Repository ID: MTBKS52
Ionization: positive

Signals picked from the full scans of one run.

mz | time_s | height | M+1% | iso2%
933.532 | 1051 | 5.1e1 | 63 | -
536.523 | 1051 | 4.5e1 | - | -
665.674 | 1051 | 3.0e1 | - | -
680.704 | 1051 | 2.9e1 | - | -
532.495 | 1051 | 2.7e1 | - | -
626.662 | 1051 | 2.1e1 | - | -
720.735 | 1051 | 1.7e1 | - | -
527.557 | 1051 | 1.5e1 | - | -
548.521 | 1052 | 4.4e1 | - | -
561.509 | 1052 | 3.2e1 | - | -
647.636 | 1052 | 3.1e1 | - | -
556.588 | 1052 | 2.2e1 | - | -
555.571 | 1052 | 1.8e1 | - | -
102.089 | 1052 | 1.7e1 | - | -
602.560 | 1052 | 5.0e1 | - | -
593.584 | 1052 | 4.3e1 | - | -
621.618 | 1052 | 4.3e1 | - | -
551.535 | 1052 | 3.5e1 | - | -
413.275 | 1052 | 3.2e1 | - | -
595.602 | 1052 | 3.2e1 | - | -
561.522 | 1052 | 2.4e1 | - | -
714.682 | 1052 | 2.2e1 | - | -
563.543 | 1053 | 3.7e1 | - | -
522.501 | 1053 | 3.5e1 | - | -
605.593 | 1053 | 3.4e1 | - | -
666.682 | 1053 | 3.3e1 | - | -
539.538 | 1053 | 3.2e1 | - | -
487.373 | 1053 | 3.1e1 | - | -
936.564 | 1053 | 2.9e1 | - | -
656.623 | 1053 | 2.9e1 | - | -
531.388 | 1053 | 2.3e1 | - | -
498.494 | 1053 | 2.2e1 | - | -
492.450 | 1053 | 1.4e1 | - | -
540.546 | 1053 | 4.5e1 | - | -
577.547 | 1053 | 3.8e1 | - | -
534.500 | 1053 | 3.4e1 | - | -
637.642 | 1053 | 3.1e1 | - | -
549.514 | 1053 | 2.9e1 | - | -
273.173 | 1053 | 2.7e1 | - | -
716.699 | 1053 | 2.5e1 | - | -
506.481 | 1053 | 2.4e1 | - | -
640.584 | 1053 | 2.3e1 | - | -
684.646 | 1053 | 2.3e1 | - | -
751.526 | 1053 | 2.2e1 | - | -
475.402 | 1053 | 1.2e1 | - | -
609.610 | 1054 | 3.3e1 | - | -
391.286 | 1054 | 2.0e1 | - | -
853.469 | 1054 | 4.7e1 | - | -
510.502 | 1054 | 3.3e1 | - | -
600.558 | 1054 | 2.4e1 | - | -
584.609 | 1054 | 2.3e1 | - | -
612.548 | 1054 | 2.3e1 | - | -
939.621 | 1054 | 2.1e1 | - | -
964.596 | 1054 | 1.6e1 | - | -
482.833 | 1054 | 1.4e1 | - | -
331.210 | 1054 | 1.4e1 | - | -
610.619 | 1055 | 4.7e1 | - | -
313.243 | 1055 | 3.4e1 | - | -
399.320 | 1055 | 2.5e1 | - | -
571.488 | 1055 | 2.4e1 | - | -
975.547 | 1055 | 1.8e1 | - | -
619.447 | 1055 | 1.8e1 | - | -
543.448 | 1055 | 1.6e1 | - | -
145.993 | 1055 | 3.4e1 | - | -
547.495 | 1055 | 3.1e1 | - | -
136.025 | 1055 | 1.6e1 | - | -
145.987 | 1056 | 3.4e1 | - | -
217.108 | 1056 | 2.8e1 | - | -
693.717 | 1056 | 1.8e1 | - | -
190.992 | 1056 | 1.8e1 | - | -
261.141 | 1056 | 1.7e1 | - | -
664.680 | 1056 | 5.2e1 | - | -
129.993 | 1056 | 3.4e1 | - | -
661.641 | 1056 | 3.2e1 | - | -
443.337 | 1056 | 3.0e1 | - | -
600.548 | 1056 | 2.8e1 | - | -
730.716 | 1056 | 2.4e1 | - | -
726.682 | 1056 | 2.3e1 | - | -
629.580 | 1056 | 2.1e1 | - | -
612.644 | 1056 | 2.0e1 | - | -
232.023 | 1056 | 2.0e1 | - | -
477.417 | 1056 | 1.0e1 | - | -
597.614 | 1057 | 3.1e1 | - | -
129.990 | 1057 | 3.0e1 | - | -
643.591 | 1057 | 2.0e1 | - | -
744.730 | 1057 | 1.3e1 | - | -
935.552 | 1057 | 3.5e1 | - | -
625.549 | 1057 | 1.7e1 | - | -
304.975 | 1057 | 1.1e1 | - | -
147.939 | 1057 | 9.4e0 | - | -
560.518 | 1058 | 3.3e1 | - | -
597.531 | 1058 | 2.3e1 | - | -
854.470 | 1058 | 2.2e1 | - | -
459.327 | 1058 | 1.4e1 | - | -
692.705 | 1058 | 3.2e1 | - | -
561.503 | 1058 | 3.0e1 | - | -
865.504 | 1058 | 2.8e1 | - | -
362.942 | 1058 | 2.2e1 | - | -
894.498 | 1058 | 2.2e1 | - | -
511.511 | 1058 | 1.5e1 | - | -
965.631 | 1058 | 1.3e1 | - | -
538.538 | 1059 | 5.1e1 | - | -
577.556 | 1059 | 4.2e1 | - | -
445.324 | 1059 | 3.7e1 | - | -
621.624 | 1059 | 3.7e1 | - | -
763.537 | 1059 | 2.3e1 | - | -
665.686 | 1059 | 2.2e1 | - | -
968.651 | 1059 | 1.6e1 | - | -
524.514 | 1059 | 4.2e1 | - | -
642.600 | 1059 | 3.4e1 | - | -
670.621 | 1059 | 3.4e1 | - | -
586.519 | 1059 | 3.2e1 | - | -
587.537 | 1059 | 2.9e1 | - | -
443.343 | 1059 | 2.7e1 | - | -
430.916 | 1059 | 2.7e1 | - | -
489.356 | 1059 | 2.2e1 | - | -
584.625 | 1059 | 1.8e1 | - | -
787.395 | 1059 | 1.3e1 | - | -
644.605 | 1060 | 4.6e1 | - | -
652.678 | 1060 | 4.0e1 | - | -
609.614 | 1060 | 3.6e1 | - | -
623.641 | 1060 | 3.1e1 | - | -
663.659 | 1060 | 2.6e1 | - | -
542.448 | 1060 | 1.8e1 | - | -
466.427 | 1060 | 1.8e1 | - | -
135.005 | 1060 | 1.8e1 | - | -
588.553 | 1060 | 5.1e1 | - | -
537.525 | 1060 | 2.9e1 | - | -
406.341 | 1060 | 2.7e1 | - | -
557.478 | 1060 | 2.7e1 | - | -
476.425 | 1060 | 1.7e1 | - | -
331.216 | 1060 | 1.3e1 | - | -
574.530 | 1061 | 4.3e1 | - | -
638.662 | 1061 | 4.2e1 | 66 | -
631.594 | 1061 | 3.6e1 | - | -
813.505 | 1061 | 3.5e1 | - | -
633.623 | 1061 | 3.4e1 | - | -
533.473 | 1061 | 2.9e1 | - | -
556.585 | 1061 | 2.5e1 | - | -
545.485 | 1061 | 2.3e1 | - | -
495.480 | 1061 | 1.7e1 | - | -
341.273 | 1061 | 1.7e1 | - | -
720.555 | 1061 | 1.5e1 | - | -
616.577 | 1061 | 4.6e1 | - | -
674.656 | 1061 | 4.5e1 | - | -
785.536 | 1061 | 3.1e1 | - | -
410.349 | 1061 | 2.0e1 | - | -
484.493 | 1061 | 1.7e1 | - | -
601.538 | 1062 | 4.6e1 | - | -
614.571 | 1062 | 3.7e1 | - | -
657.614 | 1062 | 2.5e1 | - | -
689.555 | 1062 | 2.3e1 | - | -
611.637 | 1062 | 2.2e1 | - | -
639.556 | 1062 | 1.8e1 | - | -
543.469 | 1062 | 1.8e1 | - | -
393.317 | 1062 | 1.3e1 | - | -
588.547 | 1062 | 5.1e1 | - | -
536.520 | 1062 | 5.0e1 | - | -
562.539 | 1062 | 4.9e1 | - | -
540.546 | 1062 | 4.8e1 | - | -
644.617 | 1062 | 4.3e1 | - | -
615.543 | 1062 | 3.8e1 | - | -
619.592 | 1062 | 3.6e1 | - | -
666.706 | 1062 | 3.3e1 | - | -
217.110 | 1062 | 2.6e1 | - | -
544.496 | 1062 | 2.1e1 | - | -
792.573 | 1063 | 4.4e1 | - | -
593.576 | 1063 | 4.0e1 | - | -
567.569 | 1063 | 3.7e1 | - | -
546.505 | 1063 | 3.4e1 | - | -
548.516 | 1063 | 3.4e1 | - | -
645.612 | 1063 | 2.7e1 | - | -
542.567 | 1063 | 2.4e1 | - | -
494.471 | 1063 | 1.8e1 | - | -
336.312 | 1063 | 1.3e1 | - | -
672.643 | 1063 | 4.9e1 | - | -
605.581 | 1063 | 4.1e1 | - | -
561.513 | 1063 | 3.3e1 | - | -
692.718 | 1063 | 3.2e1 | - | -
520.482 | 1063 | 3.0e1 | - | -
547.504 | 1063 | 2.9e1 | - | -
477.421 | 1063 | 2.1e1 | - | -
664.485 | 1063 | 1.9e1 | - | -
415.296 | 1063 | 1.5e1 | - | -
627.664 | 1063 | 1.2e1 | - | -
322.300 | 1063 | 1.1e1 | - | -
587.523 | 1064 | 4.2e1 | - | -
768.523 | 1064 | 3.7e1 | - | -
670.631 | 1064 | 3.1e1 | - | -
680.708 | 1064 | 3.0e1 | - | -
559.492 | 1064 | 2.9e1 | - | -
647.646 | 1064 | 2.7e1 | - | -
519.466 | 1064 | 2.6e1 | - | -
556.572 | 1064 | 2.2e1 | - | -
732.744 | 1064 | 1.7e1 | - | -
534.509 | 1064 | 3.9e1 | - | -
560.519 | 1064 | 3.7e1 | - | -
563.535 | 1064 | 3.7e1 | - | -
522.497 | 1064 | 3.7e1 | - | -
553.544 | 1064 | 3.5e1 | - | -
